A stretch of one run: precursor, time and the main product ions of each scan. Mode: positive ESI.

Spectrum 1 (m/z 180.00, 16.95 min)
tall (above 20% of base peak): 180.105

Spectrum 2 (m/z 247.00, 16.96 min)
tall (above 20% of base peak): 117.961

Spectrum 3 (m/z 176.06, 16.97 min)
tall (above 20% of base peak): 134.933	160.112

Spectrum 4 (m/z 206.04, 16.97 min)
tall (above 20% of base peak): 156.915

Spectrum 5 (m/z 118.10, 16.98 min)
tall (above 20% of base peak): 58.065	59.074
medium (5-20%): 59.929	61.927	71.928	72.939	76.931
short (below 5%): 55.933	89.939

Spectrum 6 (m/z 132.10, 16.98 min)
tall (above 20% of base peak): 62.929	103.956
medium (5-20%): 90.903	102.953
short (below 5%): 90.936

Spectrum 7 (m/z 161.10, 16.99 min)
tall (above 20% of base peak): 133.063	146.088

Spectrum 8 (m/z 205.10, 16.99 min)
tall (above 20% of base peak): 123.077	149.020	159.972

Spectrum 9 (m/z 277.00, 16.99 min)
tall (above 20% of base peak): 147.045	183.048

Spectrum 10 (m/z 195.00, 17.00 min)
tall (above 20% of base peak): 77.038	95.049	121.025	149.058	167.070
medium (5-20%): 65.042	89.058	93.028	163.076	177.092

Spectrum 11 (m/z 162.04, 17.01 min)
tall (above 20% of base peak): 70.064	73.027	116.072
medium (5-20%): 88.077	98.962	143.958	146.089	146.097
short (below 5%): 57.932	73.951

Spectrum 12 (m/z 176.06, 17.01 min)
tall (above 20% of base peak): 134.927	146.095	160.114

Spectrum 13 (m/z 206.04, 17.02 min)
tall (above 20% of base peak): 124.088	150.025

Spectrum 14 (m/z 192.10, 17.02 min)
tall (above 20% of base peak): 119.044

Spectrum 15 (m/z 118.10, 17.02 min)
tall (above 20% of base peak): 58.064	59.072
medium (5-20%): 55.934	59.928	61.925	72.936	76.932
short (below 5%): 57.936

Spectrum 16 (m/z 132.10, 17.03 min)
tall (above 20% of base peak): 62.928	103.957
medium (5-20%): 61.926
short (below 5%): 55.937	102.954

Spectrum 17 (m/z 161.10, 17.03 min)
tall (above 20% of base peak): 118.044	133.058	145.077	146.081
medium (5-20%): 83.931	91.050	128.065

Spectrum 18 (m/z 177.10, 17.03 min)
tall (above 20% of base peak): 94.900	135.926	149.028	177.098
medium (5-20%): 65.040	96.958	149.019	162.082

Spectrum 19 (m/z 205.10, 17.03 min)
tall (above 20% of base peak): 123.074	149.021

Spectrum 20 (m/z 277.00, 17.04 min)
tall (above 20% of base peak): 135.926	235.171

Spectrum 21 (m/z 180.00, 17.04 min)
tall (above 20% of base peak): 108.076
medium (5-20%): 79.052

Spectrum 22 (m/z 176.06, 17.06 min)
tall (above 20% of base peak): 160.115

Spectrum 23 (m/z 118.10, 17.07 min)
tall (above 20% of base peak): 58.065
medium (5-20%): 55.933	59.071	59.930	72.935	76.933
short (below 5%): 61.925	71.930	89.940

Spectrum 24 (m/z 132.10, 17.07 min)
tall (above 20% of base peak): 62.928	103.953
medium (5-20%): 63.928	73.938	90.903	102.955

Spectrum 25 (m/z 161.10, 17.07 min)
tall (above 20% of base peak): 77.035	91.051	118.039	133.061	146.073	161.101

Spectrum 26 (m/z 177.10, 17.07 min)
tall (above 20% of base peak): 94.898	121.028	121.067	135.923	149.026
medium (5-20%): 59.929	91.051	117.071	129.076	149.016

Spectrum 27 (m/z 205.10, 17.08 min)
tall (above 20% of base peak): 123.079	147.071	149.021
medium (5-20%): 57.069	93.032

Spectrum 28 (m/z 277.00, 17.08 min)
tall (above 20% of base peak): 183.033

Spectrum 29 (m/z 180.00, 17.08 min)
tall (above 20% of base peak): 108.077

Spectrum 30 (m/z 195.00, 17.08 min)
tall (above 20% of base peak): 77.038	95.049	121.027	149.056	167.068
medium (5-20%): 89.058	93.037	139.044	163.074	170.830

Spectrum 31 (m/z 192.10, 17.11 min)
tall (above 20% of base peak): 132.905
medium (5-20%): 59.930

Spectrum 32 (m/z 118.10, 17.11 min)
tall (above 20% of base peak): 58.065	59.072	59.929	72.936	76.932
medium (5-20%): 55.934	57.934	61.927

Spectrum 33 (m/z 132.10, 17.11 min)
tall (above 20% of base peak): 62.927	103.955
medium (5-20%): 61.926	63.926	72.926	90.902	102.955

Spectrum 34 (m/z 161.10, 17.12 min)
tall (above 20% of base peak): 146.077	161.098
medium (5-20%): 73.933	77.040	105.076	114.961

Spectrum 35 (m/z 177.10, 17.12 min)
tall (above 20% of base peak): 94.899	94.905	135.924	149.024
medium (5-20%): 59.930	65.037	91.053	93.035	161.109
short (below 5%): 79.054

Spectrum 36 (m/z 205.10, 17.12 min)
tall (above 20% of base peak): 123.080	145.102	149.024
medium (5-20%): 91.053

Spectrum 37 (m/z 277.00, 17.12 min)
tall (above 20% of base peak): 119.049	235.167	241.154

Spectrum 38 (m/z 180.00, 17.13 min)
tall (above 20% of base peak): 73.034	108.083

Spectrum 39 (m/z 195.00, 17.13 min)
tall (above 20% of base peak): 77.039	95.049	121.029	167.070
medium (5-20%): 65.037	67.053	123.081	149.053	149.063	163.078

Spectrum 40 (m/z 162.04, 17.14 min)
tall (above 20% of base peak): 73.028	116.073
medium (5-20%): 57.937	70.066	98.959	146.095
short (below 5%): 88.078	143.960	147.088

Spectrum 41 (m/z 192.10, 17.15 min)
tall (above 20% of base peak): 155.509

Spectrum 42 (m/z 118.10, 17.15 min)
tall (above 20% of base peak): 58.065	59.073	59.930	71.929
medium (5-20%): 61.929	72.937	76.933
short (below 5%): 57.935

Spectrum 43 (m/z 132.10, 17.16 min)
tall (above 20% of base peak): 62.928	103.959
medium (5-20%): 61.926	72.928	90.903
short (below 5%): 103.951

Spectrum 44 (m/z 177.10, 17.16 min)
tall (above 20% of base peak): 65.038	91.056	94.900	135.923	149.018
medium (5-20%): 59.051	121.030
short (below 5%): 55.935	100.953

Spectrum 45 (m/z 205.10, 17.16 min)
tall (above 20% of base peak): 79.053	95.049	95.083	117.961	189.071

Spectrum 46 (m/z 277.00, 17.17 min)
tall (above 20% of base peak): 184.876	199.032
medium (5-20%): 135.929	183.034	235.170

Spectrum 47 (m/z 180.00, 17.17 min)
tall (above 20% of base peak): 67.051	96.897	108.075

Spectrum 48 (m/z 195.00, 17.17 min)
tall (above 20% of base peak): 77.038	95.048	121.027	149.058	167.068
medium (5-20%): 89.064	93.030	149.071	163.076	177.093

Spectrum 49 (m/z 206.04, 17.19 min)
tall (above 20% of base peak): 206.104

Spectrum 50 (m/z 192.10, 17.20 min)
tall (above 20% of base peak): 192.143

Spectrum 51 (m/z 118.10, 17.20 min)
tall (above 20% of base peak): 58.065	59.073	61.927	72.936
medium (5-20%): 55.935	56.049	57.940	59.928	76.933
short (below 5%): 89.939

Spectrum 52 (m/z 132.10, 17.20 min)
tall (above 20% of base peak): 62.928	103.953
medium (5-20%): 63.927	90.902
short (below 5%): 61.927

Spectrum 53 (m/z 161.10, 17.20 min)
tall (above 20% of base peak): 133.068	146.085	161.101
medium (5-20%): 57.932	74.938	105.073

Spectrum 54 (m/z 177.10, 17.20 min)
tall (above 20% of base peak): 94.899	135.925	149.025
medium (5-20%): 53.040	59.928	100.955	121.103
short (below 5%): 65.040	159.115

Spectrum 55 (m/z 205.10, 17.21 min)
tall (above 20% of base peak): 117.959	123.085	144.975	149.025
medium (5-20%): 117.069

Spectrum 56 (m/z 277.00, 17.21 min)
tall (above 20% of base peak): 235.166	258.897

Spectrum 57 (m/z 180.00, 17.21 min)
tall (above 20% of base peak): 59.931	134.096	138.087
medium (5-20%): 51.938

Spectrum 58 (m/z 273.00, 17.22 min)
tall (above 20% of base peak): 164.873

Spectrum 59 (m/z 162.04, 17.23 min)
tall (above 20% of base peak): 57.936	73.027	116.070	143.968	146.096
medium (5-20%): 58.941	74.938	99.975
short (below 5%): 72.046	144.072

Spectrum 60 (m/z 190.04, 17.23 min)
tall (above 20% of base peak): 148.906

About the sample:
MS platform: ABI Sciex 5600 TripleTOF
Study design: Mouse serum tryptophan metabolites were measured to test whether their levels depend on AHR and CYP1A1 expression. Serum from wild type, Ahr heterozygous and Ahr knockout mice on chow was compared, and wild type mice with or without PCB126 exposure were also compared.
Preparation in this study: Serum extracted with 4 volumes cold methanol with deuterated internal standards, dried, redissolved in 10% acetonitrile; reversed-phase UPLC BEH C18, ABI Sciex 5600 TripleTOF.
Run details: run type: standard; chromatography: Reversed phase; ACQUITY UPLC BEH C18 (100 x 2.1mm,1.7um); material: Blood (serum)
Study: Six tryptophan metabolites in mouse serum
